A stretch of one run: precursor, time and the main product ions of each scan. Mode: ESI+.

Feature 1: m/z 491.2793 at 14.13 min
>50%:
491.280
5-20%:
73.027 89.057 90.976 173.055 258.828 288.919 291.153 302.060 326.941 367.103 371.052 377.067 386.839 405.002 423.086 429.813 450.217
<5%:
114.047 183.001 239.083 402.819

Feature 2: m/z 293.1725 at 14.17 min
>50%:
90.975 109.102 113.095 122.084 153.048 160.131 164.968 250.141 293.170
20-50%:
128.063 136.073 190.001 204.887 263.123
5-20%:
74.059 85.086 153.083 160.185 190.051 201.905 221.111 235.129

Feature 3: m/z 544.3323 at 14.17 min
>50%:
89.058 133.085 177.109 201.112 245.138 246.141 289.170 475.122
20-50%:
87.042 113.096 226.947 307.095 339.966 350.891 395.031 417.119 421.236 436.895 485.063 488.429 515.187 531.258

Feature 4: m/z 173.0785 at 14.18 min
>50%:
60.082 96.961 98.022
20-50%:
97.961 128.059 160.111
5-20%:
79.051 86.109 90.992 92.898 98.078 100.931 133.855
<5%:
85.946 97.003 97.017

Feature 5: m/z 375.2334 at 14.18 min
>50%:
375.236
20-50%:
88.075 148.963 238.906
5-20%:
85.996 117.092 204.008 207.098 223.099 223.147 239.815 268.165 270.902 275.123 314.136 314.185 314.792 334.881 341.183 347.212 359.219 373.320

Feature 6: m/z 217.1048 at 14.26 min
>50%:
80.948 101.942 105.061 117.990 127.086 130.065 142.032 148.043 186.088 217.101
20-50%:
70.012 111.080 133.936 155.028 170.150 174.030 175.044 178.071
5-20%:
85.111 101.979 130.829 176.966

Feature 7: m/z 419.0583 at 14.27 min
>50%:
153.999 186.020 197.987
20-50%:
70.065 120.012 133.083 154.056 166.000 174.022 193.080 216.919 222.912 231.092 235.004 244.006 251.129 288.286 306.096 345.053 347.225 385.244 395.879

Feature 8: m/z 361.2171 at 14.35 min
>50%:
361.218
20-50%:
90.975
5-20%:
73.027 165.052 169.050 201.122 242.248 277.139 301.001 319.191 321.117
<5%:
91.010 106.070 136.046 136.060 136.124 142.063 205.081 243.255 318.262 319.243 344.177

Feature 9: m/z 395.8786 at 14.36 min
>50%:
179.104 252.984 291.169 384.736
20-50%:
62.983 89.060 97.067 123.040 133.065 149.058 180.065 210.085 239.068 250.145 261.146 262.136 264.124 265.139 315.073 323.142 353.126 367.216

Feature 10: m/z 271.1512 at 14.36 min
>50%:
90.975 111.010 118.972 136.060 190.851 271.149
20-50%:
82.944 139.998 167.035
5-20%:
63.891 116.915 162.936 190.890 262.067
<5%:
111.067 119.027 249.094

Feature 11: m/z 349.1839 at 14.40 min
>50%:
349.184
20-50%:
153.051 228.136
5-20%:
120.080 145.016 173.973 187.023 273.143 276.041 277.178 291.156 293.137 305.915 306.049
<5%:
99.973 139.005 181.081 203.162 243.175 312.291 313.018

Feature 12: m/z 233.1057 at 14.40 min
>50%:
71.047 84.959 160.901
20-50%:
100.990 113.904 116.051 126.943 151.059 203.080 215.975
5-20%:
88.076 113.928
<5%:
71.081 84.998 151.097 160.949

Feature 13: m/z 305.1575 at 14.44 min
>50%:
305.156
5-20%:
67.053 115.038 139.019 147.113 233.117 287.272
<5%:
67.077 89.057 89.075 146.022 146.035 182.088 200.961 201.119 266.310 268.153

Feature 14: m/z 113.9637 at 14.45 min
>50%:
72.936
20-50%:
70.065 86.017
<5%:
68.937 72.976 72.995

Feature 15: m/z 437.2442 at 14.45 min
>50%:
195.043 223.093 233.068 303.152 331.185
20-50%:
80.947 82.943 123.042 135.117 147.114 247.128 267.157 300.996 302.886 305.170 311.780 345.203 374.192 397.112 401.285 408.236 423.151

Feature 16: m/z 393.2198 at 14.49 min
>50%:
393.220
20-50%:
86.098 87.044 256.867
5-20%:
116.069 151.026 177.111 182.188 189.040 194.066 203.142 206.091 223.094 237.143 262.211 292.196 331.168 331.182 349.128 361.204 376.215 377.186

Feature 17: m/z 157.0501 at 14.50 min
>50%:
68.998 72.937 72.986 84.959 96.960
20-50%:
102.091 110.016
5-20%:
74.929 97.962 102.916 110.047
<5%:
69.040 97.007 97.981 102.118

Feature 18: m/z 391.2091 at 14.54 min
>50%:
90.976 391.205
20-50%:
80.948 136.059 164.043 173.047 176.102 243.113 267.119 279.088 307.146 373.290 375.175 375.210 378.162
5-20%:
109.051 175.071 211.091 240.872 319.145 344.902 374.205

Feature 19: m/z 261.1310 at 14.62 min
>50%:
261.130
5-20%:
114.982 129.110 165.090 180.878 194.930 215.086 219.176
<5%:
126.914 126.935 165.213 184.056

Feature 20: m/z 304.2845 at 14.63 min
>50%:
69.070 286.275 304.287
20-50%:
83.010 83.087 118.084 178.094 287.277
5-20%:
69.092 88.075 95.087 106.085 112.049 155.067 242.244 247.094 266.040 269.265 286.228 300.764
<5%:
286.340 286.890

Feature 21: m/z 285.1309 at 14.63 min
>50%:
88.077 122.033 285.131
20-50%:
80.947 84.960 85.098 108.100 164.150 197.892
5-20%:
63.893 65.984 99.105 149.103 149.900 156.134
<5%:
122.077

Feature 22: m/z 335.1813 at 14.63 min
>50%:
90.975 95.081 149.054 260.133 283.082 301.184 335.180
20-50%:
125.096 177.083 191.070 237.125 247.937 292.224 333.376
5-20%:
150.952 176.143 176.180 215.125 251.770 275.212 280.127
<5%:
203.926

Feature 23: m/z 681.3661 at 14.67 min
>50%:
681.364
20-50%:
648.360
5-20%:
182.996 328.196 475.010 563.061 618.882 648.866
<5%:
114.099 255.916 296.900 356.269 430.810 477.807 478.798 479.843 575.886 619.114 619.863 632.578 649.855 672.385

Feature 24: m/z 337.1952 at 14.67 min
>50%:
191.083 337.196
20-50%:
108.080 141.088 251.127 251.159 305.172
5-20%:
80.022 85.909 125.095 175.106 189.041 219.214 241.161 260.888 265.096
<5%:
63.926 80.040 191.161 275.235 275.841 291.917

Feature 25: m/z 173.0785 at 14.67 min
>50%:
69.069 96.961
20-50%:
85.944 88.074 124.964 146.083
5-20%:
88.093 88.937 98.072 100.930 120.994 166.930
<5%:
85.977 88.116 97.009 125.001 146.144

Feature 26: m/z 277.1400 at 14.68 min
>50%:
101.058 107.975 157.047 171.032 222.892
20-50%:
64.976 123.011 127.113 191.036 195.066 204.135 260.202 277.139
5-20%:
64.985 87.975 127.136 129.056 171.082 204.151 219.098 219.113 245.076

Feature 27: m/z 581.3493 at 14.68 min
>50%:
581.349
5-20%:
90.061 135.091 151.145 223.089 367.169 412.872 452.777 503.944 517.842 526.217 538.131 547.687 548.712 552.797 562.781
<5%:
292.913 343.876 424.288 444.805 448.032 521.140

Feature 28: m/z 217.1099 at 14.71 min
>50%:
84.959 94.072 136.932 148.990 167.054 172.990 177.088 178.093 193.141 217.108
20-50%:
122.103 132.082 174.954
5-20%:
80.949 137.131 173.044 177.141
<5%:
81.071 94.109 177.165 199.200

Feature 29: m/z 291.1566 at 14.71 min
>50%:
160.133 189.044 260.166 291.154
20-50%:
90.065 101.063 130.063 165.010 205.830 235.127
5-20%:
144.065 189.121 205.093 221.075 229.834 246.247 247.148
<5%:
260.235

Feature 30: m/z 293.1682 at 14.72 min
>50%:
109.066 121.014 160.131 235.130 293.171
20-50%:
111.042 180.109 197.071 213.939 219.094 223.094 232.883 237.108 238.105 275.158
5-20%:
123.041 123.135 166.091 195.061 203.102 237.875 261.146

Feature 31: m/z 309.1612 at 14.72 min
>50%:
69.033 81.069 97.100 167.995 279.154
20-50%:
68.023 106.065 135.004 151.907 169.051 195.101 268.033
5-20%:
69.067 97.127 215.949 245.298
<5%:
68.054 81.092 106.098 168.034 168.051 279.227

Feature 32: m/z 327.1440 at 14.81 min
>50%:
159.057 181.049 192.063 197.077 220.207
20-50%:
123.042 154.047 178.127 209.152 283.151 295.165
5-20%:
105.068 145.124 181.090 197.120 202.894 236.827 251.718 327.149
<5%:
154.080 220.253 239.238

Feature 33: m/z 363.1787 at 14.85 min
>50%:
363.179
5-20%:
123.042 157.099 201.041 203.049 265.236
<5%:
88.933 89.923 136.076 155.998 223.964 249.109 251.909 254.206 284.737 303.141 307.681 320.189 328.348 333.208 334.949 335.221

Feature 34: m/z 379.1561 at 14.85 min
>50%:
111.103 123.079 276.193 288.164
20-50%:
76.039 163.115 239.131 253.108 265.143 305.137 307.152 311.150 323.044 324.265
5-20%:
138.975 203.068 209.078 251.086 298.271 307.182 309.008 322.171

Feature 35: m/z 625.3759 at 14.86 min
>50%:
625.374
5-20%:
136.060 221.138 288.922 352.891 376.859 470.191 525.798 539.003
<5%:
218.789 325.100 378.859 378.889 410.260 424.488 467.278 471.468 490.811 541.266 580.956 591.719 610.316

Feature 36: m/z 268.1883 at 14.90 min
>50%:
67.053 100.077 124.111 236.165
20-50%:
107.049 135.117 195.038 250.807
5-20%:
67.079 100.103 100.118 124.136 146.055 189.018 189.031 189.108 195.068 250.173
<5%:
67.097 236.234 250.838

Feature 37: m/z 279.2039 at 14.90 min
>50%:
80.948 146.057 188.093 188.151 189.057 267.155
20-50%:
206.155
5-20%:
95.855 146.081 177.171 254.143
<5%:
80.986

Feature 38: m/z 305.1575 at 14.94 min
>50%:
305.158
20-50%:
105.068 106.086
5-20%:
67.041 70.064 103.058 179.015 236.937 247.092 249.118 275.162 286.276
<5%:
70.081 99.919 106.127 135.825 156.042 171.223 240.790 249.188 265.184 275.228

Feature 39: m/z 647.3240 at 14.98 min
>50%:
647.325
5-20%:
309.225
<5%:
80.948 89.060 91.063 106.085 196.011 218.082 226.946 335.152 389.211 398.842 430.911 471.086 510.947 523.052 527.370 557.701 563.341 581.255 583.695 601.041

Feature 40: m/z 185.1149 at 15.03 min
>50%:
74.095 77.013 98.962 100.956 101.962 106.973 123.116 130.160
20-50%:
71.085 96.960 155.918 156.890 167.084
5-20%:
77.047 81.069 84.959 99.017 107.010 123.150 167.112
<5%:
74.917 165.800

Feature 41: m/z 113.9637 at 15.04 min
>50%:
72.937
5-20%:
73.205 85.494
<5%:
72.985

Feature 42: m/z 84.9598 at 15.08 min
>50%:
84.959
20-50%:
85.201
5-20%:
84.986
<5%:
85.001

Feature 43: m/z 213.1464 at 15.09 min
>50%:
69.030 82.945 101.938 119.083 129.069 146.109 154.158 175.018
20-50%:
97.099 121.113 133.098 138.134
5-20%:
82.970 101.961 124.963 141.145 158.878
<5%:
124.976

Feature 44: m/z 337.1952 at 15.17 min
>50%:
337.198
20-50%:
79.054
5-20%:
80.946 87.982 90.975 139.072 199.093 278.171 293.100 294.077 295.124 308.288 322.177 328.998
<5%:
79.079 79.093 129.841 155.038 215.973 225.213 256.963 307.147

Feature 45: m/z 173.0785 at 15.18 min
>50%:
146.083
5-20%:
85.945 104.049 133.074 147.086
<5%:
118.065 130.054

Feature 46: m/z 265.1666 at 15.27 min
>50%:
207.136
20-50%:
135.989
5-20%:
79.052 132.994 148.109 196.981 207.099 209.151 219.175
<5%:
91.039 136.026 178.069 185.894 207.188 226.927

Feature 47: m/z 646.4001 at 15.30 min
>50%:
215.128
20-50%:
89.059 133.087 177.114 259.153 303.179 435.257 611.366 629.367 646.399
5-20%:
73.064 216.130 221.139 258.139 260.162 266.159 347.206 391.227 442.826 530.581 546.729 612.362

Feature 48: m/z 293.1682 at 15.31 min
>50%:
90.976 97.990 124.030 188.824 217.121 253.070 293.171
20-50%:
107.087 121.103 205.190 237.112 258.171
5-20%:
73.011 95.981 98.034 247.165 247.274
<5%:
73.033 91.006 124.088 217.181

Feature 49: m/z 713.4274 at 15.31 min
>50%:
713.428
5-20%:
158.113 194.088 217.079 226.949 270.976 403.903 510.903 537.283 559.812 576.739 647.809 667.056 688.640 695.377
<5%:
245.113 413.210 444.286 529.311 624.945 639.686 641.534

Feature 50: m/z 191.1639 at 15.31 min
>50%:
77.039
20-50%:
128.940 135.047 146.013
5-20%:
77.063 84.021 135.090 146.044 174.042
<5%:
77.086

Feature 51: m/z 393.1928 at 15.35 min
>50%:
139.112 165.053 167.109 197.010 203.106 251.125 278.907 309.019 377.231
20-50%:
109.021 213.064 239.093 248.107 300.276 309.050 313.109 319.144 346.235 346.831 375.210 376.214 386.219

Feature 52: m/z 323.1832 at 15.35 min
>50%:
323.183
20-50%:
86.098 106.083 107.084 193.081 237.887 263.160 277.091 291.160
5-20%:
64.975 84.083 123.038 125.112 145.020 200.026 220.885 251.158 277.109 278.719 293.168 305.823 307.149

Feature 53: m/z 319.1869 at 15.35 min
>50%:
80.948 145.049 185.094 233.070 259.129 303.155 319.187
20-50%:
82.012 126.098 131.075 176.107 179.069 264.876
5-20%:
76.012 80.990 91.109 145.016 173.055 231.136 243.904 243.923 303.116

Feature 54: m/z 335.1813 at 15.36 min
>50%:
335.186
20-50%:
70.074 85.064 202.030 253.075
5-20%:
81.071 136.075 178.092 223.092 234.984 250.173 261.195 266.946 277.137 293.185 299.157 299.917 301.176 305.134 305.173 316.308 317.123

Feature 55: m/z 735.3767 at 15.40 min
>50%:
735.377
5-20%:
133.086 229.134 337.143 354.194 439.955 471.209 503.277 540.742 548.830 621.321 698.155
<5%:
147.097 226.946 305.863 345.669 560.330 584.038 620.332 650.591 700.021 720.713

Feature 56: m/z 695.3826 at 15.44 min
>50%:
695.383
<5%:
110.112 154.068 224.811 296.862 325.120 384.968 434.998 503.870 533.277 548.785 563.725 567.616 580.785 609.365 611.804 617.229 636.124 641.849 645.289 651.229 661.803

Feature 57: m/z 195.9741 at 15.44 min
>50%:
119.944 195.972
20-50%:
67.055 73.991 84.960 94.965 101.931 146.996
5-20%:
70.980 117.020 121.091 122.971 129.996 132.012 179.953
<5%:
68.950 70.941 90.973 95.104 101.975 117.047 119.990

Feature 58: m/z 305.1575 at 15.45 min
>50%:
305.157
5-20%:
79.054 90.975 93.030 118.087 123.041 144.979 159.101 199.107 200.860 238.047 248.060 267.122
<5%:
84.960 184.987 185.129 200.888 219.998 220.029 240.065 259.172 265.137

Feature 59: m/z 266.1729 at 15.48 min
>50%:
83.049 122.000 139.034 208.107 266.171
20-50%:
84.013 94.066 124.987 132.972 141.000 208.135 221.113
5-20%:
83.082 84.027 89.971 125.000 139.053 220.060
<5%:
122.045 141.040 199.809 208.161

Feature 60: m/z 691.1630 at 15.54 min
>50%:
691.163
5-20%:
215.129 237.075 634.337
<5%:
89.056 175.099 193.047 222.139 347.216 363.929 407.188 418.840 433.221 495.109 524.313 555.848 607.663 630.953 655.401 656.390 673.399 674.408

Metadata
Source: Homo sapiens
MS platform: 6540 Q-TOF LC/MS
Study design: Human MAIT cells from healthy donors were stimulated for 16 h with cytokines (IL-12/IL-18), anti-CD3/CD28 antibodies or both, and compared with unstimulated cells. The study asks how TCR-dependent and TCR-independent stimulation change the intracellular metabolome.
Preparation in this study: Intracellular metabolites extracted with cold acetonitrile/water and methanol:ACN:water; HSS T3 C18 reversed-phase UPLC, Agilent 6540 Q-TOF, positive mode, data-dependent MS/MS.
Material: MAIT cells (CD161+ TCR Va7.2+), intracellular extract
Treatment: IL-12/IL-18 plus anti-CD3/CD28
Time: 16 h
Study: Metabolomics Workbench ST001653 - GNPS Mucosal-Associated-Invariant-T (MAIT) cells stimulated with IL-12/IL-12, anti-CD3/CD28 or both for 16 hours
